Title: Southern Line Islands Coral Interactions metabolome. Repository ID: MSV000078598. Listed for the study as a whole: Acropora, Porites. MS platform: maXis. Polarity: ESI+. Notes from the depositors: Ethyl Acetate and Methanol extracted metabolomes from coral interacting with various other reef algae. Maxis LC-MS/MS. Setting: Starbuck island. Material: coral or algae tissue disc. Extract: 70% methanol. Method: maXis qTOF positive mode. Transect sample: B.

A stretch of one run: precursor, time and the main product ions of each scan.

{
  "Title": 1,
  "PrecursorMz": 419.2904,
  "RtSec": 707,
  "mass_to_charge": [90.977,127.039,161.093,163.108,179.070,194.090,205.080,207.136,239.085,261.183,279.088,285.071,293.125,344.245,363.218,403.279,417.249,417.372],
  "i": [0.39,0.36,0.33,0.36,0.33,0.40,0.45,0.36,0.36,0.34,0.33,0.34,0.63,0.33,0.39,0.33,1.00,0.61]
}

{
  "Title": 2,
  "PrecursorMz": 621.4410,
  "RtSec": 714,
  "mass_to_charge": [107.969,141.089,158.962,165.160,167.046,226.951,235.244,254.304,257.111,389.234,396.025,520.584,522.602,570.527,618.491,619.385,619.398,619.451],
  "i": [0.60,0.58,0.85,0.55,0.68,1.00,0.56,0.69,0.64,0.60,0.67,0.71,0.69,0.60,0.72,0.69,0.65,0.68]
}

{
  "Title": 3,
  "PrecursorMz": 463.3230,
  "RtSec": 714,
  "mass_to_charge": [113.058,123.042,153.061,155.107,181.123,223.094,260.168,290.168,313.166,333.201,401.317,411.195,460.463,461.245,461.278,461.323,461.350,461.367],
  "i": [0.55,0.38,0.36,0.35,0.42,0.42,0.37,0.46,0.38,0.36,0.75,0.41,0.39,0.42,0.73,1.00,0.38,0.91]
}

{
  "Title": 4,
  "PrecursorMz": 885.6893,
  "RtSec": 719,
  "mass_to_charge": [117.088,123.092,226.950,319.172,430.922,435.231,446.897,484.182,514.524,522.595,523.603,584.810,881.594,881.710,881.773,882.654,882.704,883.713],
  "i": [0.26,0.33,1.00,0.25,0.47,0.25,0.36,0.26,0.26,0.68,0.43,0.28,0.36,0.29,0.35,0.35,0.36,0.30]
}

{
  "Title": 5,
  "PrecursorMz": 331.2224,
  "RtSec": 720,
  "mass_to_charge": [109.095,113.098,122.028,124.082,153.091,169.055,205.040,214.122,229.121,236.051,270.146,273.168,275.112,275.152,277.136,288.164,288.783,329.185],
  "i": [0.67,1.00,0.81,0.76,0.66,0.69,0.57,0.60,0.81,0.66,0.90,0.78,0.69,0.62,0.76,0.76,0.66,0.76]
}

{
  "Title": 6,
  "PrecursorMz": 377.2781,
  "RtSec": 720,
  "mass_to_charge": [191.065,200.024,211.135,219.093,244.140,277.172,278.138,307.193,315.154,316.309,317.177,317.212,319.158,320.211,354.688,359.148,374.987,375.243],
  "i": [0.34,0.35,0.32,0.45,0.35,0.32,0.38,0.31,0.38,0.40,0.44,0.30,0.31,0.35,0.36,0.30,0.33,1.00]
}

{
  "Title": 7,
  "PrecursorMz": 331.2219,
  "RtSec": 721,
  "mass_to_charge": [91.057,91.934,123.079,123.117,153.014,169.115,184.136,193.079,195.097,198.125,203.101,228.230,241.274,245.189,257.123,261.125,263.129,329.189],
  "i": [1.00,0.85,0.62,0.68,0.79,0.68,0.64,0.68,0.68,0.87,0.60,0.79,0.60,0.72,0.75,0.64,0.70,0.66]
}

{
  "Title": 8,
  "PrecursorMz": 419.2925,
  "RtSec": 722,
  "mass_to_charge": [121.101,127.093,240.027,245.073,249.185,251.900,261.109,280.152,292.219,294.127,333.164,349.132,357.199,361.229,363.206,403.210,417.243,417.297],
  "i": [0.34,0.41,0.37,0.40,0.34,0.44,0.34,0.34,0.33,0.34,0.33,0.35,0.35,0.33,0.33,0.33,0.55,1.00]
}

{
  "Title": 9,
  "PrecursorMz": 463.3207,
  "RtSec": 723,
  "mass_to_charge": [133.028,189.087,270.316,277.137,292.151,293.128,316.107,333.139,393.241,401.311,402.212,402.301,405.295,430.304,448.481,461.217,461.277,461.368],
  "i": [0.59,0.66,0.71,0.55,0.58,0.63,0.57,0.54,0.65,0.83,0.59,1.00,0.59,0.63,0.63,0.57,0.64,0.79]
}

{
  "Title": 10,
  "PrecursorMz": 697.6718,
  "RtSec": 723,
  "mass_to_charge": [123.042,133.074,153.175,215.142,226.950,239.134,262.159,311.297,362.924,430.907,459.383,485.199,505.374,599.565,650.414,694.662,695.577,695.618],
  "i": [0.26,0.26,0.25,0.27,1.00,0.25,0.24,0.26,0.49,0.26,0.27,0.24,0.37,0.29,0.28,0.26,0.37,0.54]
}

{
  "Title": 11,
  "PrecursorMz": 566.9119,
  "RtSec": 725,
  "mass_to_charge": [139.108,147.107,158.964,168.087,208.932,226.951,227.959,240.265,255.292,264.164,282.318,492.540,510.586,520.581,563.373,564.388,565.341,565.385],
  "i": [0.09,0.09,0.32,0.11,0.09,1.00,0.11,0.09,0.09,0.10,0.19,0.09,0.10,0.13,0.15,0.15,0.16,0.11]
}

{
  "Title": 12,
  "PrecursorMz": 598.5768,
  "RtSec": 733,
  "mass_to_charge": [96.089,144.082,150.148,158.969,226.949,227.955,254.285,282.315,334.340,339.354,459.351,493.569,531.312,580.543,581.543,595.326,595.381,595.424],
  "i": [0.33,0.35,0.46,0.55,0.72,0.32,0.46,0.43,0.34,0.36,0.45,0.41,0.34,0.56,0.47,0.43,1.00,0.48]
}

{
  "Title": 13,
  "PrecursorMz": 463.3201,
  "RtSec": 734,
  "mass_to_charge": [122.095,150.109,179.068,231.057,251.128,265.266,279.124,284.283,393.188,401.225,403.310,407.219,443.284,443.351,447.223,461.237,461.278,461.394],
  "i": [0.60,0.67,0.60,0.61,0.94,0.59,0.56,0.56,1.00,0.81,0.55,0.76,0.91,0.76,0.57,0.61,0.85,0.87]
}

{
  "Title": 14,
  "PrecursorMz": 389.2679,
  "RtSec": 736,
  "mass_to_charge": [109.098,120.982,121.101,185.116,195.099,216.984,230.036,289.162,314.169,319.241,329.236,331.149,331.234,335.163,346.288,372.234,387.239,387.279],
  "i": [0.54,0.54,0.58,0.53,0.58,0.58,0.71,0.61,0.59,0.61,0.53,0.57,0.61,0.53,0.61,0.70,1.00,0.70]
}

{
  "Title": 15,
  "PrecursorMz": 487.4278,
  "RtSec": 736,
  "mass_to_charge": [93.070,158.967,235.142,241.171,255.169,283.090,299.165,303.234,319.187,343.240,399.293,401.336,429.295,431.352,443.347,485.347,485.392,485.445],
  "i": [0.51,0.60,0.47,0.54,0.49,0.46,0.58,0.45,0.60,0.50,0.50,0.65,0.53,0.51,0.55,0.54,1.00,0.83]
}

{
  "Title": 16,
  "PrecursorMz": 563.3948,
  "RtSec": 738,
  "mass_to_charge": [101.911,132.996,158.963,159.969,226.952,282.317,284.292,291.228,319.233,338.388,461.268,478.529,495.253,505.342,510.559,561.366,561.418,561.448],
  "i": [0.09,0.10,0.16,0.08,1.00,0.19,0.19,0.10,0.10,0.09,0.09,0.10,0.11,0.09,0.11,0.09,0.14,0.21]
}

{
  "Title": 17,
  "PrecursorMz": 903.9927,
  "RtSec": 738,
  "mass_to_charge": [226.949,247.827,362.165,362.927,363.163,421.283,429.098,430.921,431.922,438.186,452.486,453.487,479.231,498.900,522.601,523.599,566.887,832.591],
  "i": [0.73,0.25,0.18,0.88,0.19,0.19,0.30,0.87,0.18,0.18,1.00,0.46,0.19,0.37,0.65,0.68,0.59,0.22]
}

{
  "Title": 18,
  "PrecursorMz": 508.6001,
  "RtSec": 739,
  "mass_to_charge": [164.146,165.091,175.000,226.253,226.949,282.315,283.333,308.367,317.209,361.283,439.250,464.521,465.304,465.517,492.520,493.515,505.335,506.337],
  "i": [0.28,0.28,0.30,0.28,0.28,0.55,0.30,0.31,0.31,0.32,0.39,0.99,0.31,0.49,0.34,0.37,0.60,1.00]
}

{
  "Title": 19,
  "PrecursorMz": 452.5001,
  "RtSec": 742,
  "mass_to_charge": [109.101,138.138,170.963,180.982,207.103,235.131,249.075,256.258,296.326,302.155,323.223,329.281,345.275,369.159,385.270,387.316,450.280,450.475],
  "i": [0.37,0.42,0.41,0.37,0.37,0.39,0.37,0.39,0.42,0.48,0.38,0.40,0.46,0.37,0.47,0.37,0.52,1.00]
}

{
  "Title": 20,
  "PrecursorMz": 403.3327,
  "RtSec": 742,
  "mass_to_charge": [191.038,198.992,229.036,249.142,250.248,262.113,275.168,279.164,291.121,291.158,313.204,317.204,317.247,318.208,324.871,332.216,343.226,401.266],
  "i": [0.80,0.74,0.70,0.70,0.67,0.71,0.71,0.78,0.84,0.78,0.70,0.94,0.90,0.74,0.70,0.81,1.00,0.97]
}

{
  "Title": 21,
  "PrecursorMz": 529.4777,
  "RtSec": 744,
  "mass_to_charge": [123.042,158.963,231.101,275.125,276.116,278.150,324.380,333.280,389.339,423.273,429.367,445.370,446.388,526.613,526.844,527.269,527.317,527.437],
  "i": [0.38,0.37,0.38,0.38,0.37,0.41,0.41,0.43,0.40,0.38,0.43,0.40,0.48,0.74,0.45,0.54,0.43,1.00]
}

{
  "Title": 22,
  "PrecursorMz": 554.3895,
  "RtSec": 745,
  "mass_to_charge": [125.132,181.118,215.130,216.925,235.094,261.141,288.049,362.168,389.344,399.343,416.024,421.244,466.551,488.417,505.544,512.481,551.358,552.352],
  "i": [0.33,0.28,0.32,0.66,0.31,0.28,0.26,0.27,0.29,0.33,0.33,0.36,0.28,0.28,0.27,0.33,1.00,0.91]
}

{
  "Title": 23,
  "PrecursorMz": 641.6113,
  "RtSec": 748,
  "mass_to_charge": [167.068,217.217,224.138,226.953,229.052,250.953,299.175,300.911,301.135,361.176,369.155,467.812,607.881,608.917,613.710,639.415,639.505,639.558],
  "i": [0.42,0.47,0.45,0.69,0.45,0.42,0.43,0.42,0.42,0.48,0.46,0.44,0.43,0.50,0.44,1.00,0.76,0.75]
}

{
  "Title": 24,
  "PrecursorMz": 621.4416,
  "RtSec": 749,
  "mass_to_charge": [113.134,157.022,241.198,284.300,348.293,401.263,429.389,489.396,523.622,534.408,549.349,552.376,558.291,586.304,618.486,619.244,619.399,619.452],
  "i": [0.34,0.31,0.36,0.44,0.34,0.32,0.30,0.34,0.32,0.32,0.31,0.32,0.32,0.31,0.36,0.38,1.00,0.57]
}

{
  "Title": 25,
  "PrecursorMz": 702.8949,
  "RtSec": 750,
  "mass_to_charge": [118.010,158.965,181.899,226.952,226.983,227.953,291.156,294.938,362.925,371.162,430.919,431.317,449.164,522.597,631.445,699.443,699.645,700.629],
  "i": [0.08,0.22,0.08,1.00,0.19,0.11,0.08,0.19,0.32,0.08,0.08,0.08,0.08,0.08,0.08,0.08,0.16,0.10]
}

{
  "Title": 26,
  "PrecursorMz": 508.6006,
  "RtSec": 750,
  "mass_to_charge": [88.906,119.026,151.147,181.102,225.108,226.954,227.056,270.323,279.125,291.162,293.164,377.296,442.293,449.274,453.197,464.515,505.336,506.339],
  "i": [0.30,0.29,0.28,0.30,0.30,0.28,0.27,0.37,0.30,0.29,0.32,0.29,0.30,0.31,0.33,0.68,1.00,0.74]
}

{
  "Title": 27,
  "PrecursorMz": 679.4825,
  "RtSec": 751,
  "mass_to_charge": [123.041,158.965,200.964,311.300,362.922,363.180,380.209,411.280,435.236,455.283,461.763,551.331,607.400,663.443,663.474,664.452,676.530,677.439],
  "i": [0.44,1.00,0.54,0.64,0.60,0.45,0.44,0.43,0.53,0.47,0.54,0.75,0.47,0.66,0.58,0.59,0.52,0.76]
}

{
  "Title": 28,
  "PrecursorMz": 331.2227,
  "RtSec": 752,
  "mass_to_charge": [125.023,127.075,149.127,150.086,161.055,165.065,174.137,221.074,227.041,245.145,257.155,261.054,263.129,272.149,274.106,288.195,329.144,329.180],
  "i": [0.72,0.84,0.72,0.68,0.88,0.68,1.00,0.78,0.80,0.88,0.76,0.60,0.80,0.60,0.96,0.86,0.66,0.68]
}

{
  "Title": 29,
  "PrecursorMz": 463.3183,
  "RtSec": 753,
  "mass_to_charge": [111.109,113.058,123.117,158.966,237.150,261.163,271.090,293.136,321.209,335.239,338.201,377.261,399.279,406.230,460.350,461.240,461.288,461.360],
  "i": [0.46,0.48,0.44,0.44,0.45,0.45,0.48,0.50,0.45,0.45,0.54,0.50,0.65,0.48,0.74,0.68,0.76,1.00]
}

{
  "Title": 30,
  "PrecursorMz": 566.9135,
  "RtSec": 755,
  "mass_to_charge": [158.965,226.952,228.958,256.270,259.030,273.142,282.316,322.202,362.923,364.362,452.262,502.445,510.559,511.552,563.377,564.356,564.390,565.356],
  "i": [0.36,1.00,0.09,0.06,0.08,0.06,0.11,0.07,0.12,0.07,0.06,0.06,0.08,0.09,0.16,0.12,0.10,0.13]
}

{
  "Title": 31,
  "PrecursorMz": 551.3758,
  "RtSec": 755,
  "mass_to_charge": [151.074,166.085,187.073,211.151,254.285,265.136,268.297,270.320,283.316,315.153,335.258,390.387,493.370,521.321,538.641,548.355,549.353,549.789],
  "i": [0.41,0.43,0.40,0.37,1.00,0.39,0.38,0.48,0.42,0.46,0.39,0.41,0.38,0.39,0.39,0.50,0.87,0.50]
}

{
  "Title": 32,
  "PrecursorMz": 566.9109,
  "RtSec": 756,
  "mass_to_charge": [90.979,158.963,226.952,227.954,282.314,283.317,284.290,353.206,354.378,357.092,510.559,511.623,547.326,563.375,563.877,564.380,565.294,565.370],
  "i": [0.05,0.20,1.00,0.17,0.13,0.07,0.09,0.06,0.06,0.06,0.06,0.07,0.06,0.08,0.06,0.20,0.07,0.07]
}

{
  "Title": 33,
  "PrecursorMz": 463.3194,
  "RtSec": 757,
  "mass_to_charge": [123.081,147.116,205.091,210.089,226.953,266.104,317.208,319.234,333.163,333.188,359.263,371.242,374.342,401.306,427.245,461.245,461.279,461.352],
  "i": [0.94,0.51,0.46,0.47,0.60,0.48,0.46,0.46,0.75,0.48,0.53,0.51,0.51,0.67,0.51,1.00,0.58,0.58]
}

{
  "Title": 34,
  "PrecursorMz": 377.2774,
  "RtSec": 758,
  "mass_to_charge": [107.044,107.969,158.965,163.069,163.109,220.949,243.092,263.157,277.178,280.165,293.138,319.224,321.161,333.170,333.734,347.204,375.191,375.243],
  "i": [0.26,0.22,0.19,0.19,0.19,0.21,0.19,0.23,0.40,0.23,0.21,0.33,0.19,0.20,0.22,0.19,0.26,1.00]
}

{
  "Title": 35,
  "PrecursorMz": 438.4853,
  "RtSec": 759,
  "mass_to_charge": [107.969,164.917,172.117,182.180,183.078,186.186,189.122,193.080,214.223,220.869,247.162,248.067,301.171,309.156,322.347,369.220,379.242,436.253],
  "i": [0.28,0.25,0.31,0.24,0.25,1.00,0.25,0.26,0.24,0.25,0.25,0.29,0.46,0.25,0.24,0.25,0.35,0.52]
}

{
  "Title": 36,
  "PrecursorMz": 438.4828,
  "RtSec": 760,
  "mass_to_charge": [111.008,125.130,127.115,153.054,170.158,174.854,176.993,186.183,193.082,206.093,211.127,291.220,301.108,337.238,365.265,370.131,436.279,436.324],
  "i": [0.63,0.63,0.62,0.71,0.77,0.63,0.74,1.00,0.68,0.63,0.68,0.62,0.63,0.74,0.78,0.66,0.59,0.77]
}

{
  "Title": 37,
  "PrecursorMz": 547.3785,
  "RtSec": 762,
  "mass_to_charge": [195.097,226.949,237.048,273.075,277.116,344.181,361.312,365.208,377.218,417.386,528.449,544.330,544.393,545.284,545.302,545.365,545.423,545.494],
  "i": [0.54,0.64,0.57,0.81,0.97,0.55,0.63,0.53,0.66,0.58,1.00,0.55,0.79,0.72,0.61,0.58,0.86,0.68]
}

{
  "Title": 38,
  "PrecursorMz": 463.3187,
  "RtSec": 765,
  "mass_to_charge": [99.117,123.083,136.112,137.092,179.110,193.081,235.137,237.108,251.126,267.050,298.960,347.152,347.244,373.245,443.360,460.346,461.276,461.373],
  "i": [0.34,0.27,0.27,0.28,0.34,0.27,0.51,0.39,0.32,0.30,0.27,0.29,0.28,0.27,0.27,0.30,1.00,0.71]
}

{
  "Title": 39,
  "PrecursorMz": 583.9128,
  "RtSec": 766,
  "mass_to_charge": [226.949,242.922,243.943,254.283,255.289,303.239,311.150,331.263,353.167,511.310,513.364,515.771,580.630,581.341,581.458,581.543,581.640,582.375],
  "i": [1.00,0.27,0.46,0.45,0.34,0.27,0.30,0.34,0.27,0.30,0.31,0.28,0.50,0.46,0.30,0.29,0.40,0.48]
}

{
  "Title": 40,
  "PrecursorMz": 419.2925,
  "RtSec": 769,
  "mass_to_charge": [163.150,185.114,193.081,195.102,216.918,234.155,237.109,240.116,293.142,345.163,347.206,349.157,387.025,401.345,417.276,417.291,417.323,417.336],
  "i": [0.52,0.57,0.74,0.67,0.57,0.62,0.57,0.57,0.53,0.53,0.72,0.80,0.58,0.66,1.00,0.62,0.67,0.89]
}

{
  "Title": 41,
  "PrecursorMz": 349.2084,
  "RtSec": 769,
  "mass_to_charge": [123.039,135.069,175.117,179.103,194.086,195.099,233.117,239.013,245.104,275.156,277.141,287.159,289.144,293.141,301.172,333.272,347.202,347.293],
  "i": [0.90,0.66,0.90,0.70,0.84,0.92,0.84,0.68,0.76,0.84,1.00,0.68,0.66,0.94,0.74,0.86,0.80,0.74]
}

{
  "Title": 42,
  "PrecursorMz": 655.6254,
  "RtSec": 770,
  "mass_to_charge": [57.963,135.000,215.039,215.123,221.153,226.950,286.315,333.194,348.180,385.268,419.292,451.247,455.282,508.271,540.930,549.457,653.491,653.580],
  "i": [0.66,0.62,0.51,0.58,0.53,0.81,0.54,0.49,0.73,0.57,0.59,0.74,0.53,0.51,0.51,0.55,0.66,1.00]
}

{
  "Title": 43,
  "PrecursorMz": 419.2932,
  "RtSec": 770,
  "mass_to_charge": [120.964,126.037,133.119,207.094,233.120,245.066,265.147,287.130,307.164,329.186,333.170,347.255,349.250,359.254,417.236,417.251,417.292,417.383],
  "i": [0.40,0.34,0.41,0.54,0.37,0.35,0.56,0.35,0.43,0.34,0.62,0.38,0.34,0.33,1.00,0.70,0.56,0.33]
}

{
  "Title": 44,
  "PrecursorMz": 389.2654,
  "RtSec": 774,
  "mass_to_charge": [95.088,125.059,131.958,149.022,213.120,233.075,237.109,249.181,253.127,265.102,270.145,277.149,299.138,322.132,329.187,333.203,347.257,387.240],
  "i": [0.29,0.30,0.26,0.31,0.30,0.27,0.28,0.31,0.27,0.28,0.27,0.27,0.26,0.27,0.30,0.31,0.28,1.00]
}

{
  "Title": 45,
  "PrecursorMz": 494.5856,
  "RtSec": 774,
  "mass_to_charge": [97.067,109.099,137.133,149.095,158.964,167.145,226.948,231.098,268.300,270.317,391.285,399.314,415.280,464.489,475.270,491.321,491.404,492.312],
  "i": [0.47,0.51,0.48,0.44,0.72,0.46,0.67,0.45,0.44,0.48,0.46,0.48,0.45,0.47,0.47,0.51,0.45,1.00]
}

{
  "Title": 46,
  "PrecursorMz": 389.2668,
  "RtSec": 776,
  "mass_to_charge": [123.038,123.113,187.025,188.979,189.834,191.147,232.844,271.155,277.095,329.178,329.226,331.146,333.170,333.223,343.194,374.234,386.058,387.234],
  "i": [0.43,0.46,0.43,0.44,0.47,0.43,0.41,0.45,0.46,0.57,0.43,0.42,0.44,0.49,0.47,0.44,0.45,1.00]
}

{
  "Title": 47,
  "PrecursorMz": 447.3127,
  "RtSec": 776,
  "mass_to_charge": [47.040,124.086,178.989,189.086,238.948,264.156,277.145,297.179,309.120,341.056,357.218,359.286,363.272,387.254,427.302,445.283,445.325,445.367],
  "i": [0.48,0.49,0.66,0.55,0.51,0.61,0.48,0.54,0.48,0.50,0.54,0.93,0.72,0.56,0.52,1.00,0.93,0.66]
}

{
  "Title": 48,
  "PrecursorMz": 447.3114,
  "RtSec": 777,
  "mass_to_charge": [165.040,188.982,193.084,196.097,205.123,230.122,233.112,235.131,254.253,259.010,266.206,307.116,307.139,333.268,444.339,445.246,445.284,445.364],
  "i": [0.29,0.28,0.33,0.37,0.31,0.29,0.33,0.30,0.34,0.32,0.30,0.34,0.32,0.43,0.35,0.44,0.37,1.00]
}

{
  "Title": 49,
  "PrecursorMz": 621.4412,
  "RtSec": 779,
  "mass_to_charge": [130.160,147.078,158.958,209.110,216.922,226.951,257.261,284.299,291.121,371.116,405.259,409.256,495.310,520.569,618.391,618.435,618.499,619.399],
  "i": [0.32,0.36,0.50,0.36,0.45,1.00,0.34,0.63,0.34,0.32,0.33,0.34,0.38,0.43,0.36,0.32,0.33,0.50]
}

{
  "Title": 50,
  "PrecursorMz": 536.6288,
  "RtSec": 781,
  "mass_to_charge": [158.966,237.104,251.152,256.262,263.155,268.161,270.311,291.125,311.109,315.152,317.244,495.266,504.819,533.323,533.373,533.424,534.328,534.378],
  "i": [0.41,0.37,0.37,0.68,0.37,0.38,0.63,0.43,0.43,0.41,0.47,0.40,0.64,0.64,0.38,0.69,1.00,0.58]
}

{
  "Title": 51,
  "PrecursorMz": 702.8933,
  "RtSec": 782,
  "mass_to_charge": [158.963,186.124,187.986,226.951,226.992,227.957,347.160,362.924,363.926,393.736,430.914,498.891,561.442,699.547,699.601,699.640,699.976,701.390],
  "i": [0.11,0.05,0.05,1.00,0.05,0.05,0.05,0.25,0.08,0.06,0.19,0.08,0.05,0.06,0.06,0.10,0.06,0.05]
}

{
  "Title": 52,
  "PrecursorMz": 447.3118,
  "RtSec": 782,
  "mass_to_charge": [123.044,178.991,183.093,188.990,203.109,207.064,255.057,357.271,358.222,359.253,377.184,389.303,431.289,439.683,445.278,445.333,445.362,445.394],
  "i": [0.32,0.44,0.25,0.27,0.25,0.27,0.28,0.26,0.30,0.34,0.25,0.64,0.29,0.31,0.67,0.77,1.00,0.58]
}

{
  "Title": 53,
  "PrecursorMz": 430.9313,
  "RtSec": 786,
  "mass_to_charge": [90.977,103.079,105.112,109.101,111.008,122.100,147.006,158.964,175.031,176.977,226.951,227.032,227.956,255.151,311.284,375.206,429.168,429.252],
  "i": [0.17,0.11,0.11,0.11,0.14,0.11,0.10,1.00,0.11,0.10,0.47,0.11,0.10,0.10,0.10,0.11,0.15,0.15]
}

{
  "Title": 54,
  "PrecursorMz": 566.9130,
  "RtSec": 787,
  "mass_to_charge": [90.979,95.081,158.963,159.964,187.086,226.951,227.955,230.927,294.930,336.220,362.924,436.899,452.156,510.569,563.386,564.372,565.331,565.377],
  "i": [0.05,0.04,0.29,0.07,0.04,1.00,0.10,0.04,0.05,0.06,0.05,0.05,0.04,0.05,0.09,0.06,0.05,0.10]
}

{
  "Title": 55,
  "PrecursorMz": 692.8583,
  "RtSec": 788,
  "mass_to_charge": [115.084,159.853,175.131,216.922,218.922,226.951,286.988,307.158,352.896,354.896,362.931,420.889,431.921,498.894,531.439,546.865,690.783,691.175],
  "i": [0.18,0.18,0.18,1.00,0.29,0.60,0.20,0.21,0.31,0.26,0.23,0.25,0.20,0.23,0.19,0.18,0.23,0.19]
}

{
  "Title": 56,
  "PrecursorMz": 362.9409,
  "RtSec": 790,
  "mass_to_charge": [90.976,104.945,158.966,159.969,164.085,203.054,219.851,221.128,226.950,234.117,235.132,251.216,267.120,279.128,297.202,304.149,318.259,361.208],
  "i": [0.31,0.15,1.00,0.12,0.14,0.14,0.12,0.15,0.27,0.13,0.11,0.17,0.14,0.12,0.13,0.11,0.11,0.17]
}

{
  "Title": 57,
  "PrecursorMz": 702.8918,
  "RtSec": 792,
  "mass_to_charge": [158.965,179.115,185.974,226.950,294.938,360.859,362.926,362.986,363.935,385.118,416.199,419.303,430.912,499.797,499.904,513.352,566.892,699.267],
  "i": [0.13,0.03,0.03,1.00,0.13,0.03,0.39,0.03,0.05,0.03,0.03,0.03,0.08,0.03,0.05,0.03,0.04,0.03]
}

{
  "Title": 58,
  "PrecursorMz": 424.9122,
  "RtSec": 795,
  "mass_to_charge": [137.059,151.147,153.091,155.018,165.071,214.915,220.931,232.930,283.085,288.922,323.815,354.212,373.205,380.721,380.897,422.254,423.101,423.178],
  "i": [0.22,0.19,0.20,0.22,0.24,0.62,1.00,0.49,0.22,0.30,0.23,0.25,0.28,0.20,0.39,0.22,0.20,0.43]
}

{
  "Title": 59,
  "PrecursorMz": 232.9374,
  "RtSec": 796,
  "mass_to_charge": [96.930,98.972,112.924,115.009,124.939,133.033,140.916,148.948,150.917,150.934,153.039,158.925,172.931,174.997,176.938,185.050,188.890,188.928],
  "i": [0.25,0.30,0.28,0.32,0.26,0.32,1.00,0.26,0.32,0.25,0.25,0.75,0.33,0.23,0.38,0.31,0.39,0.24]
}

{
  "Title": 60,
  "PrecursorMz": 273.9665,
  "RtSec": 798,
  "mass_to_charge": [116.029,123.079,132.867,140.921,146.904,148.894,148.950,156.886,158.890,158.926,163.927,167.022,192.940,196.905,206.888,219.927,231.895,260.848],
  "i": [0.46,0.44,0.33,0.60,0.44,0.33,0.33,0.35,0.41,1.00,0.35,0.38,0.36,0.36,0.37,0.42,0.40,0.37]
}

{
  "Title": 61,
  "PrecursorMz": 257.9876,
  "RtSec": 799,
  "mass_to_charge": [66.982,100.928,111.045,122.094,128.943,140.912,142.906,150.890,154.933,154.998,158.926,168.132,185.098,193.009,238.869,241.831,247.009,249.081],
  "i": [0.35,0.31,0.30,0.31,0.32,0.31,0.44,0.33,0.30,0.32,1.00,0.41,0.35,0.34,0.30,0.30,0.36,0.41]
}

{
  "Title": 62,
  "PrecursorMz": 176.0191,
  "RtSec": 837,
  "mass_to_charge": [110.947,116.974,120.956,122.945,134.942,134.984,135.090,138.949,140.961,142.970,154.909,156.959,157.963,158.963],
  "i": [0.47,0.39,0.51,0.48,0.27,0.31,0.50,1.00,0.92,0.40,0.36,0.42,0.47,0.37]
}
